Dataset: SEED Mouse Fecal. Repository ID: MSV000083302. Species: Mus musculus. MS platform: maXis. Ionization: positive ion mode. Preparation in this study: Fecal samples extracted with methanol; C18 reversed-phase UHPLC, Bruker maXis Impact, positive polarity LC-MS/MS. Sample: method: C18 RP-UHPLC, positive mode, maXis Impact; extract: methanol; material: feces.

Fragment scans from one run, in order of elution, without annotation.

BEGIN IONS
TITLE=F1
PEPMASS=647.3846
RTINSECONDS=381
337.173 100
333.200 41
315.191 20
337.231 16
330.200 16
338.176 11
335.214 9
334.202 8
316.194 5
END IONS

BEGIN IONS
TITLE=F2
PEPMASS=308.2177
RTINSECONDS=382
164.104 100
192.135 44
293.207 19
290.207 14
262.212 6
165.107 6
178.118 6
138.126 5
135.077 4
END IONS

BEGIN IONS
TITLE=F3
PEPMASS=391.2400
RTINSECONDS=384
391.241 100
389.226 13
224.198 9
109.101 6
389.189 6
147.115 6
263.117 5
123.042 5
151.111 5
135.077 5
123.117 4
189.127 4
357.270 4
97.063 4
123.076 4
171.116 4
166.118 4
196.058 4
END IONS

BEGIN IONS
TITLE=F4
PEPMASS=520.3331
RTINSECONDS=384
184.070 100
104.105 21
520.332 17
124.997 6
185.073 6
502.323 5
END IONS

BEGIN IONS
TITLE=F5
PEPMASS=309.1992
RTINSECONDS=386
193.119 100
123.042 13
194.122 11
179.102 6
END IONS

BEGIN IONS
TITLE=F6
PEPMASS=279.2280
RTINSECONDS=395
95.084 100
81.069 92
67.054 36
109.100 31
93.068 28
79.053 26
131.083 24
107.084 20
135.115 13
121.099 13
173.130 12
149.129 12
123.116 11
145.098 10
133.099 10
159.114 9
119.084 9
91.053 9
END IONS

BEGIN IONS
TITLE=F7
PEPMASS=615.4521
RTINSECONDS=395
319.220 100
320.223 19
301.210 16
END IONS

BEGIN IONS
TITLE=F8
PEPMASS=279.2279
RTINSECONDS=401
95.085 100
81.069 99
93.070 69
67.053 47
135.115 47
109.099 46
107.083 42
121.099 34
131.083 32
133.099 30
91.053 28
105.069 24
79.051 21
149.128 21
145.097 20
147.115 19
119.083 16
149.095 14
END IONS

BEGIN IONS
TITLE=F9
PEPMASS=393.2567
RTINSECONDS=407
393.257 100
351.180 10
131.080 7
335.160 7
333.160 6
123.078 6
305.200 6
339.190 5
237.111 5
391.238 5
261.144 4
176.078 4
279.190 4
277.137 4
376.256 4
END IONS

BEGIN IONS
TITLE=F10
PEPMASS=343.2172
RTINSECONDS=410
343.219 100
109.099 18
266.157 17
107.084 17
93.070 15
265.153 15
246.131 15
137.056 14
247.062 14
119.084 13
211.090 12
255.111 12
97.062 12
97.099 12
341.205 11
325.210 11
303.195 11
137.095 10
END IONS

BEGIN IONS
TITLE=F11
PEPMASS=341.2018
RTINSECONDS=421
341.203 100
183.059 16
209.076 14
123.041 12
105.071 9
95.084 9
135.113 7
121.098 7
155.104 7
181.079 6
109.105 6
212.170 6
339.231 6
219.078 6
311.106 5
END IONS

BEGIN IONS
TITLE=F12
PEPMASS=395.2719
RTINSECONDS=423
395.272 100
209.075 13
393.212 11
123.040 9
133.099 6
123.079 5
393.258 5
193.080 5
149.130 5
178.046 4
151.109 4
223.089 4
135.113 4
199.000 4
137.057 4
335.169 4
249.105 3
159.115 3
END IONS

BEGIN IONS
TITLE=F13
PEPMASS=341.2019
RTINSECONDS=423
341.202 100
109.100 14
209.075 11
95.084 6
97.063 6
297.257 6
121.103 5
139.071 4
278.247 4
81.068 4
119.084 4
339.133 4
105.068 4
123.042 4
211.090 4
242.107 4
264.238 4
339.214 4
END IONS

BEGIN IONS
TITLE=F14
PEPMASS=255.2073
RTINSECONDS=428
173.130 100
131.083 83
185.129 58
143.083 44
129.068 14
132.087 12
128.060 11
174.131 9
159.115 6
186.134 6
117.068 4
155.083 4
91.056 4
END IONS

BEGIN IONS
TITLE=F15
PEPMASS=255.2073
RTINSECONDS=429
173.130 100
131.084 99
185.129 61
143.083 49
174.133 12
128.060 10
117.068 9
132.086 9
129.068 9
186.132 7
157.097 7
171.115 6
144.087 5
159.113 4
END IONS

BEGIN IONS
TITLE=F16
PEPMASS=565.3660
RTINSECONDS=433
565.364 100
563.350 53
547.353 16
562.341 8
548.359 7
211.089 6
267.119 6
209.077 4
265.101 4
391.242 4
123.041 4
321.235 4
137.057 3
563.423 3
377.257 3
181.083 3
223.091 3
545.329 3
END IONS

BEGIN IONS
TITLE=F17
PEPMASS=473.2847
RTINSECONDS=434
187.109 100
188.112 14
315.190 14
269.185 9
471.332 5
END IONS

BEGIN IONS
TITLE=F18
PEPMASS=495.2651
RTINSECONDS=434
337.173 100
495.266 41
493.285 22
338.176 18
237.107 9
123.040 9
187.106 8
492.333 8
323.193 7
195.096 7
137.092 6
339.184 5
267.117 5
433.261 5
413.294 5
95.082 5
147.114 5
177.086 5
END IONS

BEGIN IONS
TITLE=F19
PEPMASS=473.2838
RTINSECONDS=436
187.109 100
188.113 12
315.194 10
123.039 10
473.280 9
199.109 8
471.297 7
471.335 6
269.186 5
197.073 5
255.115 5
316.192 5
173.132 4
147.118 4
END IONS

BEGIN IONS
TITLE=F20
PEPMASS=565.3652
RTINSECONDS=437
565.365 100
563.349 45
547.355 28
562.336 9
211.093 8
267.114 8
548.362 7
562.388 7
321.237 5
249.139 5
563.269 5
377.263 5
123.037 4
319.223 4
179.102 4
265.100 4
125.092 3
251.126 3
END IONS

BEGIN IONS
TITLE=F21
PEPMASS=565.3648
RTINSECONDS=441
565.362 100
563.351 100
547.353 24
562.337 14
375.246 10
319.221 10
548.356 10
209.076 9
249.141 9
267.117 8
181.080 8
211.091 7
376.251 6
123.040 5
197.077 5
207.098 5
139.109 5
335.234 5
END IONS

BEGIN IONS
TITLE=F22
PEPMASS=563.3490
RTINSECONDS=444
563.348 100
561.336 45
319.222 17
375.247 15
209.077 9
267.116 6
123.039 4
277.170 4
376.249 4
195.096 4
560.334 4
211.094 3
251.122 3
163.071 3
197.078 3
249.106 3
221.111 2
212.095 2
END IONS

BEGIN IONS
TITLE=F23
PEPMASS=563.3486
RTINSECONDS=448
563.349 100
561.332 17
319.220 4
123.039 2
267.119 2
209.072 2
207.096 2
211.090 2
560.339 2
375.244 2
249.142 1
320.225 1
277.136 1
535.334 1
295.146 1
319.185 1
268.122 1
137.058 1
END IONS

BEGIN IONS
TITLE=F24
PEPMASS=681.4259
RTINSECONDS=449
681.426 100
679.427 11
678.420 5
365.189 3
493.320 3
237.107 2
227.124 2
137.054 2
191.104 2
123.039 2
197.078 2
221.112 2
335.222 2
195.096 2
377.261 2
151.111 2
315.190 2
97.064 1
END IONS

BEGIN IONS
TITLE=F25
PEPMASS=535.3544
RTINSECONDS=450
535.353 100
533.336 23
497.352 10
195.096 9
255.120 8
499.374 8
137.056 7
123.040 7
181.081 7
532.363 6
319.219 6
237.106 6
211.089 6
375.248 6
121.099 5
193.080 4
123.079 4
377.232 4
END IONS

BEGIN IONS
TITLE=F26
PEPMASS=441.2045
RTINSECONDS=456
187.109 100
123.040 22
377.258 14
137.056 13
293.207 11
159.114 11
237.108 11
209.074 10
188.114 9
319.189 9
197.077 8
337.198 8
439.228 8
121.058 7
179.066 7
425.338 7
181.081 7
189.121 7
END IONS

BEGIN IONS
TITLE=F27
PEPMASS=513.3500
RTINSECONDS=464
513.349 100
397.269 67
455.308 23
511.332 21
398.275 19
439.280 15
209.075 14
197.077 13
511.288 12
237.109 11
123.041 10
165.051 8
181.084 8
511.240 8
221.074 7
137.054 7
309.167 7
361.226 7
END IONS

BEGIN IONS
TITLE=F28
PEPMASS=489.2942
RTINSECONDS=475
489.293 100
337.174 74
338.178 22
211.091 13
487.334 12
339.184 8
123.041 7
337.229 7
335.214 6
137.056 4
486.316 4
209.077 3
181.082 3
321.240 3
END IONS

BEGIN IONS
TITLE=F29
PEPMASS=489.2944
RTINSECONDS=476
489.293 100
337.174 74
487.334 26
335.214 20
338.179 16
123.039 10
211.093 10
137.054 7
487.286 6
339.184 6
337.227 6
321.236 5
255.119 5
319.220 5
123.078 4
336.220 4
269.131 4
139.073 4
END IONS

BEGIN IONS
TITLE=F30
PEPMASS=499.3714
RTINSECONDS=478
499.371 100
497.354 27
123.040 6
497.263 4
179.064 3
137.057 3
165.053 2
181.079 2
351.179 2
193.084 2
237.103 2
209.115 2
197.075 2
267.115 2
263.120 2
195.096 2
341.201 2
209.072 2
END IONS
